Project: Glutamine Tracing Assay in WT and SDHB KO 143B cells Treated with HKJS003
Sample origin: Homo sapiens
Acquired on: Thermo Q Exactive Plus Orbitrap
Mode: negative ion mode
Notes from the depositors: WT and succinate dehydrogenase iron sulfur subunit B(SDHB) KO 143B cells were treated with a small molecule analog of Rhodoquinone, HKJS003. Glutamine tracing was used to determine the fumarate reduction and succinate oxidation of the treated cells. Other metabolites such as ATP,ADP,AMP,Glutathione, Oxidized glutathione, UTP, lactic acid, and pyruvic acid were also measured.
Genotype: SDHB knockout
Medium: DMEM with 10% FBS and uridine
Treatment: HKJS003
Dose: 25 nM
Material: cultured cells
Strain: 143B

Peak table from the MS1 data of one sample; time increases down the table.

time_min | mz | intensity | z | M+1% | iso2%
5.09 | 115.029 | 6.0e4 | - | - | -
5.09 | 215.093 | 4.9e4 | - | - | -
5.09 | 113.060 | 4.8e4 | - | - | -
5.09 | 169.123 | 4.6e4 | - | - | -
5.11 | 162.030 | 7.2e4 | - | - | -
5.11 | 131.043 | 6.1e4 | - | - | -
5.11 | 219.175 | 5.1e4 | - | - | -
5.11 | 145.086 | 5.0e4 | - | - | -
5.14 | 92.033 | 1.8e5 | - | - | -
5.14 | 89.049 | 1.8e5 | - | - | -
5.14 | 228.932 | 1.0e5 | - | - | -
5.14 | 107.037 | 9.4e4 | - | - | -
5.14 | 137.046 | 6.1e4 | - | - | -
5.16 | 94.003 | 1.9e5 | - | - | -
5.16 | 147.030 | 1.4e5 | - | - | -
5.16 | 104.024 | 9.9e4 | - | - | -
5.16 | 255.100 | 9.2e4 | - | - | -
5.16 | 168.049 | 8.5e4 | - | - | -
5.16 | 151.062 | 7.4e4 | - | - | -
5.16 | 95.060 | 6.5e4 | - | - | -
5.16 | 155.045 | 6.4e4 | - | - | -
5.16 | 197.083 | 6.3e4 | - | - | -
5.16 | 226.109 | 6.1e4 | - | - | -
5.16 | 173.957 | 5.4e4 | - | - | -
5.16 | 124.039 | 5.1e4 | - | - | -
5.16 | 257.080 | 5.0e4 | - | - | -
5.16 | 204.913 | 5.0e4 | - | - | -
5.16 | 287.990 | 4.9e4 | - | - | -
5.16 | 220.101 | 4.7e4 | - | - | -
5.16 | 246.100 | 4.7e4 | - | - | -
5.19 | 192.997 | 1.3e5 | - | - | -
5.19 | 213.149 | 4.9e4 | - | - | -
5.21 | 91.039 | 3.2e5 | - | - | -
5.21 | 270.976 | 2.2e5 | - | - | -
5.21 | 292.140 | 1.1e5 | - | - | -
5.21 | 117.019 | 9.8e4 | - | - | -
5.21 | 250.085 | 4.8e4 | - | - | -
5.21 | 151.039 | 4.7e4 | - | - | -
5.23 | 115.020 | 1.9e5 | - | - | -
5.23 | 189.057 | 1.1e5 | - | - | -
5.23 | 122.966 | 7.9e4 | - | - | -
5.23 | 188.939 | 7.3e4 | - | - | -
5.23 | 114.023 | 6.2e4 | - | - | -
5.26 | 71.012 | 2.6e5 | - | - | -
5.26 | 288.986 | 1.9e5 | - | - | -
5.26 | 162.959 | 1.9e5 | - | - | -
5.26 | 221.012 | 9.6e4 | - | - | -
5.26 | 226.083 | 9.3e4 | - | - | -
5.26 | 190.051 | 7.3e4 | - | - | -
5.26 | 269.979 | 7.1e4 | - | - | -
5.26 | 137.966 | 6.8e4 | - | - | -
5.26 | 174.001 | 5.1e4 | - | - | -
5.28 | 127.075 | 7.8e4 | - | - | -
5.28 | 77.968 | 5.8e4 | - | - | -
5.31 | 84.019 | 1.1e5 | - | - | -
5.31 | 194.939 | 7.2e4 | - | - | -
5.31 | 155.107 | 6.8e4 | - | - | -
5.31 | 97.110 | 6.5e4 | - | - | -
5.33 | 146.045 | 2.8e5 | - | - | -
5.33 | 103.039 | 1.8e5 | - | - | -
5.33 | 104.024 | 6.1e4 | - | - | -
5.33 | 173.118 | 5.7e4 | - | - | -
5.33 | 83.013 | 5.1e4 | - | - | -
5.35 | 215.064 | 2.8e5 | - | - | -
5.35 | 130.081 | 1.8e5 | - | - | -
5.35 | 117.020 | 1.5e5 | - | - | -
5.35 | 89.032 | 1.5e5 | - | - | -
5.35 | 107.037 | 1.2e5 | - | - | -
5.35 | 78.966 | 5.6e4 | - | - | -
5.35 | 126.055 | 5.4e4 | - | - | -
5.38 | 89.028 | 2.1e5 | - | - | -
5.38 | 235.953 | 1.7e5 | - | - | -
5.38 | 206.163 | 6.6e4 | - | - | -
5.38 | 152.001 | 6.3e4 | - | - | -
5.38 | 180.989 | 5.5e4 | - | - | -
5.38 | 159.102 | 5.1e4 | - | - | -
5.40 | 283.164 | 1.7e5 | - | - | -
5.40 | 170.079 | 1.2e5 | - | - | -
5.40 | 276.044 | 8.2e4 | - | - | -
5.40 | 206.046 | 6.1e4 | - | - | -
5.40 | 284.161 | 5.6e4 | - | - | -
5.41 | 323.157 | 5.2e4 | - | - | -
5.42 | 116.024 | 3.8e5 | - | - | -
5.42 | 76.003 | 3.7e5 | - | - | -
5.42 | 213.089 | 3.6e5 | - | - | -
5.42 | 201.078 | 3.5e5 | - | - | -
5.42 | 184.062 | 3.4e5 | - | - | -
5.42 | 133.040 | 3.3e5 | - | - | -
5.42 | 214.073 | 3.3e5 | - | - | -
5.42 | 114.019 | 3.2e5 | - | - | -
5.42 | 158.046 | 3.2e5 | - | - | -
5.42 | 108.056 | 3.2e5 | - | - | -
5.42 | 190.073 | 3.1e5 | - | - | -
5.42 | 123.019 | 3.1e5 | - | - | -
5.42 | 225.089 | 3.1e5 | 1 | 14 | 16
5.42 | 183.067 | 2.8e5 | - | - | -
5.42 | 196.062 | 2.8e5 | - | - | -
5.42 | 174.067 | 2.7e5 | - | - | -
5.42 | 212.094 | 2.6e5 | - | - | -
5.42 | 150.030 | 2.6e5 | - | - | -
